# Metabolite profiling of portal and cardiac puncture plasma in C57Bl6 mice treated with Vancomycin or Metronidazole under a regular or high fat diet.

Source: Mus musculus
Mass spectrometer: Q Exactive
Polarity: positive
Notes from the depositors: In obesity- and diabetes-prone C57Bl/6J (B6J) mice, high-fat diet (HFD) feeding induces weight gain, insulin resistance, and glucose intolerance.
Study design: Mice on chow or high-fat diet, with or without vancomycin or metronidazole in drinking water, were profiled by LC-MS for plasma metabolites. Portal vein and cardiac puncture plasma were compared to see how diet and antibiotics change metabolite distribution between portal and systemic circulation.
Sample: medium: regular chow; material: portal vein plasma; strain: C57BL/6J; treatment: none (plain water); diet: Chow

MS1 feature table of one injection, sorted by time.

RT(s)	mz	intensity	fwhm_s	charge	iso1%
21	140.999	2.1e6	2	-	-
21	203.051	4.2e5	1	-	-
21	72.080	2.5e5	2	-	-
21	204.048	1.3e6	245	1	8
21	186.195	8.0e5	2	-	-
21	212.211	7.3e5	2	1	14
21	188.211	5.7e5	2	-	-
21	184.180	4.8e5	2	1	9
21	244.273	3.7e5	1	1	19
21	104.106	3.7e5	1	-	-
21	118.085	3.3e5	1	-	-
21	114.066	3.2e5	5	-	-
21	758.560	2.6e5	2	1	36
21	153.138	2.2e5	1	-	-
21	168.161	2.0e5	1	-	-
21	160.022	1.8e5	1	-	-
21	242.257	2.5e6	2	1	12
21	144.137	2.5e6	2	1	10
21	171.184	2.5e6	1	1	11
21	199.216	2.2e6	2	1	12
21	240.242	2.0e6	2	1	12
21	141.138	1.6e6	1	1	8
21	117.138	1.5e6	1	-	-
21	111.091	9.2e5	1	-	-
21	118.122	7.8e5	1	-	-
21	171.148	6.5e5	5	-	-
21	216.242	6.0e5	2	1	13
21	118.064	4.6e5	3	-	-
21	130.158	4.3e5	1	-	-
21	212.073	4.1e5	3	1	13
21	87.091	4.0e5	1	-	-
21	116.106	3.7e5	3	-	-
21	156.149	3.6e5	1	-	-
21	88.075	3.6e5	3	-	-
21	157.169	3.3e5	1	-	-
21	184.984	3.2e5	64	-	-
21	101.119	3.1e5	2	-	-
21	187.216	3.0e5	2	-	-
21	102.131	2.9e5	1	-	-
21	102.124	2.7e5	2	-	-
21	160.180	2.5e5	2	-	-
21	80.947	2.4e5	2	-	-
21	75.093	2.3e5	2	-	-
21	187.179	2.3e5	2	-	-
21	328.230	2.3e5	3	-	-
21	113.107	2.2e5	2	-	-
21	90.976	2.1e5	2	-	-
21	141.958	1.9e5	2	-	-
21	161.164	1.8e5	1	-	-
21	182.984	1.6e5	2	-	-
21	146.153	2.2e5	2	-	-
22	284.205	6.1e5	5	-	-
22	103.130	1.3e6	2	-	-
22	196.153	6.1e5	20	-	-
23	100.075	2.5e5	5	-	-
23	240.179	1.1e6	9	-	-
23	139.122	1.1e6	3	-	-
23	163.132	1.0e6	3	1	11
23	86.096	5.0e5	1	-	-
23	135.101	4.5e5	10	1	8
24	114.091	2.6e5	8	-	-
24	144.981	6.5e5	5	-	-
24	163.132	1.0e6	5	-	-
25	296.043	5.3e5	16	-	-
29	114.091	2.5e5	2	-	-
30	100.075	2.2e5	4	-	-
30	171.148	5.9e5	2	-	-
31	100.075	2.3e5	3	-	-
32	135.101	3.4e5	21	-	-
32	171.148	5.6e5	1	-	-
33	114.091	2.4e5	2	-	-
34	171.148	5.7e5	4	-	-
34	163.132	9.2e5	10	-	-
36	100.075	2.2e5	4	-	-
36	114.091	2.3e5	3	-	-
37	130.060	3.7e5	5	-	-
37	100.075	2.2e5	13	-	-
38	114.091	2.4e5	3	-	-
39	79.021	8.9e5	19	-	-
39	74.096	2.7e6	5	-	-
41	171.148	6.4e5	6	-	-
42	130.060	3.9e5	4	-	-
43	74.096	1.7e6	4	-	-
43	130.060	4.1e5	2	-	-
45	130.060	4.5e5	1	-	-
45	163.132	9.0e5	6	-	-
46	74.096	1.4e6	5	-	-
46	171.148	6.2e5	7	-	-
46	114.091	2.6e5	7	-	-
49	130.060	4.4e5	3	-	-
49	146.979	3.5e5	1	-	-
50	74.096	1.1e6	3	-	-
50	130.060	4.8e5	1	-	-
51	114.091	2.6e5	1	-	-
51	100.075	2.3e5	31	1	8
51	102.127	2.2e5	4	-	-
51	130.060	4.7e5	1	-	-
52	114.091	2.4e5	3	-	-
53	171.148	6.2e5	7	-	-
53	173.077	3.5e5	16	-	-
54	163.132	8.8e5	11	-	-
55	102.127	1.7e5	1	-	-
55	223.987	4.8e5	35	-	-
58	114.091	2.6e5	26	-	-
58	102.127	1.7e5	34	-	-
59	194.065	5.1e5	5	1	6
59	271.058	3.4e5	5	-	-
59	177.038	6.7e5	6	1	6
59	396.108	1.6e5	6	-	-
60	255.063	1.1e6	7	1	15
60	135.101	3.0e5	37	-	-
60	351.014	1.9e5	6	1	18
60	266.031	3.2e5	7	1	12
60	209.058	3.7e5	6	1	6
60	323.056	3.7e5	6	1	17
61	243.100	1.0e6	6	1	16
61	340.082	7.9e5	7	1	16
61	154.049	4.2e5	7	-	-
61	136.039	2.1e5	7	-	-
62	223.073	2.2e5	6	-	-
62	212.148	1.9e5	61	-	-
62	264.052	1.3e6	7	1	10
62	335.019	1.9e5	7	-	-
63	79.021	6.6e5	2	-	-
63	163.132	8.4e5	10	-	-
63	164.070	4.2e5	6	-	-
63	244.026	3.7e5	7	1	13
63	250.036	1.7e6	7	-	-
63	280.046	4.5e5	7	-	-
63	168.122	4.5e5	49	-	-
64	183.064	2.5e5	6	-	-
64	294.062	1.7e5	6	-	-
65	133.051	2.7e5	7	-	-
65	79.021	6.9e5	11	-	-
65	122.059	1.9e5	7	-	-
65	151.096	2.0e6	52	-	-
65	250.986	1.3e6	19	-	-
65	288.015	2.7e5	7	-	-
65	291.974	2.7e5	6	1	9
65	202.052	1.8e5	8	-	-
66	369.349	7.3e5	5	1	32
66	282.008	5.4e5	7	-	-
66	299.034	1.7e5	6	1	9
66	162.054	9.8e5	7	1	9
66	202.016	2.2e5	7	-	-
66	242.010	1.8e5	13	-	-
68	171.148	6.3e5	19	-	-
71	473.954	1.8e5	11	-	-
72	130.060	5.4e5	18	-	-
72	241.002	7.8e5	6	-	-
74	163.132	8.0e5	10	-	-
74	300.199	3.8e5	77	-	-
75	130.060	5.6e5	1	-	-
75	144.981	2.2e5	8	-	-
75	195.122	2.7e6	74	1	9
77	190.049	2.7e5	5	1	11
78	130.060	6.1e5	2	-	-
78	296.043	4.5e5	4	1	4
78	189.061	1.8e5	3	-	-
79	171.148	6.2e5	6	-	-
79	173.077	2.4e5	10	1	9
79	85.039	2.8e5	51	-	-
80	130.060	5.9e5	6	1	6
80	79.021	7.2e5	9	-	-
80	114.986	4.5e5	2	-	-
80	217.103	3.0e5	7	-	-
82	239.147	9.2e5	75	-	-
83	114.986	7.1e5	3	-	-
83	114.091	2.3e5	6	-	-
83	163.132	7.4e5	1	-	-
83	127.038	2.4e5	4	-	-
83	510.786	2.2e5	6	-	-
84	114.986	7.8e5	3	-	-
84	308.889	3.0e5	6	-	-
84	140.106	2.4e5	63	1	11
84	312.885	8.0e5	6	-	-
84	116.984	7.5e5	7	-	-
84	506.790	4.3e5	6	-	-
84	508.788	4.0e5	6	-	-
84	314.883	2.6e5	6	-	-
84	409.837	2.5e5	6	-	-
84	190.956	1.8e5	2	-	-
84	188.957	1.8e5	2	-	-
84	411.835	1.7e5	6	-	-
84	407.839	1.7e5	6	-	-
84	310.887	8.2e5	6	-	-
84	504.792	2.2e5	6	-	-
85	171.148	4.8e5	4	-	-
86	344.225	1.6e5	77	-	-
86	283.173	1.8e5	76	-	-
88	127.038	1.7e5	3	1	9
91	714.612	1.9e6	8	1	52
91	688.597	8.5e5	8	-	-
91	269.224	2.3e5	4	1	24
91	367.333	2.1e5	7	-	-
92	144.981	3.1e5	1	-	-
92	532.437	6.9e5	5	1	31
92	515.410	2.5e5	5	-	-
92	684.197	2.1e5	4	1	62
92	689.600	4.4e5	7	-	-
